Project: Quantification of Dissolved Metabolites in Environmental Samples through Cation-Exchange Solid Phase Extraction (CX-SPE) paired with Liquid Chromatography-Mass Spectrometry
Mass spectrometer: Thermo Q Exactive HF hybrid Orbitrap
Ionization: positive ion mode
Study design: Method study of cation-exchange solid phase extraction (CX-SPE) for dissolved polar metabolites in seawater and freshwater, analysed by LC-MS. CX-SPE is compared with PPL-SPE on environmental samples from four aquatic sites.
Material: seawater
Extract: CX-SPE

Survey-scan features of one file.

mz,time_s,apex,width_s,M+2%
157.170,173,1.8e4,7,-
286.201,173,1.8e4,10,-
184.097,173,1.8e4,7,-
180.989,174,1.2e5,9,-
257.152,174,1.1e5,40,-
334.034,174,5.2e4,6,-
245.091,174,4.2e4,7,-
232.096,174,3.0e4,4,-
496.989,174,2.5e4,5,-
61.062,174,2.1e4,20,-
127.050,174,2.0e4,12,-
207.124,174,1.9e4,10,-
173.071,175,6.0e4,37,-
313.144,175,2.8e4,8,-
183.102,175,2.7e4,19,-
344.228,175,2.2e4,14,-
88.022,175,2.1e4,9,-
161.096,175,2.1e4,27,-
105.045,176,1.2e5,21,-
269.035,176,7.2e4,187,-
586.138,176,6.0e4,11,-
429.279,176,4.7e4,38,-
466.991,176,2.9e4,16,-
348.900,176,2.3e4,7,-
400.992,176,2.2e4,7,-
173.092,176,1.6e4,7,-
160.006,177,2.8e4,13,-
288.144,177,2.5e4,10,-
608.121,178,6.3e4,13,-
318.301,178,2.3e4,23,-
115.123,178,2.0e4,43,-
106.053,179,7.9e4,348,-
95.050,179,2.5e4,20,-
252.123,179,2.0e4,21,-
101.080,180,2.0e4,20,-
315.218,180,1.6e4,7,-
132.056,180,1.6e4,8,-
144.928,181,2.6e4,9,-
178.986,181,2.4e4,9,-
308.197,181,2.0e4,14,-
212.164,181,1.6e4,6,-
407.050,182,2.9e4,84,-
216.124,182,2.1e4,22,-
410.184,182,2.1e4,7,-
220.170,182,1.9e4,12,-
181.109,182,1.6e4,11,-
275.278,183,3.6e4,211,-
540.535,183,2.9e4,126,-
225.123,183,2.6e4,111,-
212.901,183,2.4e4,68,-
590.064,183,2.3e4,8,-
340.123,183,2.3e4,14,-
108.056,183,2.2e4,18,-
78.956,183,1.8e4,8,-
113.046,183,1.6e4,9,-
168.096,184,3.4e4,22,-
216.066,184,3.2e4,45,-
294.033,184,3.0e4,46,-
680.481,184,3.0e4,40,-
211.293,184,2.7e4,70,-
229.199,184,2.5e4,32,-
91.042,184,2.1e4,13,-
110.080,184,1.9e4,11,-
506.040,184,1.7e4,5,-
167.093,185,3.5e4,31,-
217.107,185,2.4e4,31,-
135.102,185,2.2e4,29,-
190.098,185,2.1e4,16,-
179.126,185,2.0e4,16,-
280.170,185,2.0e4,20,-
277.155,185,2.0e4,27,-
200.128,185,1.9e4,10,-
406.057,185,1.9e4,7,-
255.207,185,1.9e4,38,-
175.098,185,1.9e4,11,-
144.081,185,1.7e4,7,-
238.097,186,3.0e4,5,-
131.082,186,2.9e4,134,-
461.139,186,2.4e4,23,-
137.082,186,2.2e4,10,-
232.062,186,1.9e4,22,-
163.087,187,1.9e4,7,-
152.107,187,1.8e4,13,-
148.097,187,6.0e4,22,-
131.090,187,2.7e4,33,-
96.058,187,2.5e4,52,-
105.074,187,2.2e4,15,-
88.022,187,1.7e4,7,-
131.076,188,6.7e4,10,-
126.078,188,3.7e4,17,-
246.170,188,2.2e4,30,-
139.076,188,2.1e4,8,-
339.621,189,7.3e4,25,-
80.948,189,4.6e4,118,-
294.952,189,4.5e4,177,-
251.055,189,2.7e4,32,-
484.058,189,2.6e4,88,-
140.107,189,2.4e4,42,-
174.055,189,1.9e4,10,-
167.154,189,1.7e4,12,-
283.166,189,1.7e4,9,-
175.039,190,1.0e5,14,-
436.343,190,2.6e4,55,-
452.322,190,2.5e4,35,-
294.134,190,2.3e4,39,-
258.243,190,2.0e4,22,-
512.504,191,2.4e4,75,-
102.055,191,2.1e4,8,-
416.374,191,1.8e4,10,-
371.229,191,1.8e4,16,-
105.045,192,1.2e5,8,-
145.097,192,2.5e4,25,-
244.118,192,2.4e4,69,-
281.150,192,2.2e4,25,-
149.060,192,2.1e4,11,-
302.139,192,2.0e4,10,-
252.138,192,1.9e4,6,-
185.129,192,1.9e4,5,-
103.956,192,1.9e4,21,-
224.128,192,1.8e4,8,-
182.191,192,1.8e4,8,-
152.118,192,1.7e4,18,-
411.261,193,2.9e4,345,-
208.097,193,2.4e4,12,-
247.166,193,2.3e4,22,-
200.128,193,2.2e4,8,-
339.265,193,2.0e4,13,-
164.071,193,1.8e4,11,-
198.113,194,2.9e4,38,-
445.667,194,2.3e4,23,-
410.374,194,1.7e4,9,-
474.145,195,2.7e4,24,-
100.087,195,2.2e4,26,-
240.123,195,2.1e4,9,-
315.218,195,2.0e4,6,-
127.051,195,1.9e4,12,-
175.098,195,1.9e4,6,-
371.327,195,1.8e4,12,-
141.066,196,4.2e4,80,-
156.066,197,3.4e4,26,-
68.050,197,2.9e4,202,-
140.034,197,2.6e4,14,-
256.264,197,1.8e4,8,-
211.108,198,2.1e4,12,-
370.187,198,2.0e4,12,-
121.076,198,1.9e4,16,-
89.060,198,1.8e4,15,-
106.066,198,1.8e4,11,-
144.081,198,1.8e4,9,-
162.055,199,3.5e4,51,-
186.113,199,2.2e4,8,-
82.053,199,1.9e4,28,-
105.034,199,1.7e4,10,-
318.301,199,1.5e4,12,-
151.033,200,2.0e4,35,-
189.124,200,1.7e4,14,-
227.184,201,2.1e4,36,-
152.107,201,1.9e4,10,-
237.124,201,1.5e4,9,-
112.062,202,1.7e4,12,-
198.186,203,2.8e4,62,-
61.062,203,2.2e4,26,-
245.150,203,2.1e4,7,-
185.129,203,1.9e4,9,-
111.081,203,1.8e4,21,-
226.054,203,1.7e4,6,-
228.215,203,1.6e4,6,-
127.050,203,1.9e4,7,-
308.197,203,1.9e4,12,-
217.107,203,1.9e4,19,-
663.454,203,1.6e4,9,-
168.102,205,1.7e4,22,-
288.144,206,2.0e4,18,-
240.142,206,2.0e4,11,-
406.204,206,1.9e4,16,-
194.129,206,1.9e4,24,-
492.324,207,5.8e4,278,-
161.096,207,1.9e4,19,-
252.940,207,1.8e4,12,-
212.165,207,1.8e4,6,-
139.076,207,1.7e4,6,-
230.085,208,2.6e4,28,-
318.123,208,2.0e4,11,-
180.113,208,1.9e4,23,-
110.080,208,1.9e4,24,-
252.123,208,1.8e4,8,-
172.076,208,1.7e4,6,-
430.020,208,1.7e4,6,-
282.030,209,5.5e4,222,-
280.170,209,2.2e4,51,-
344.228,209,1.8e4,17,-
261.160,209,1.7e4,5,-
186.113,209,1.7e4,8,-
105.034,209,1.7e4,7,-
115.095,209,1.7e4,16,-
255.112,210,1.0e5,11,-
100.087,210,2.1e4,31,-
493.327,211,2.2e4,8,-
382.201,211,2.0e4,14,-
505.121,211,1.8e4,17,-
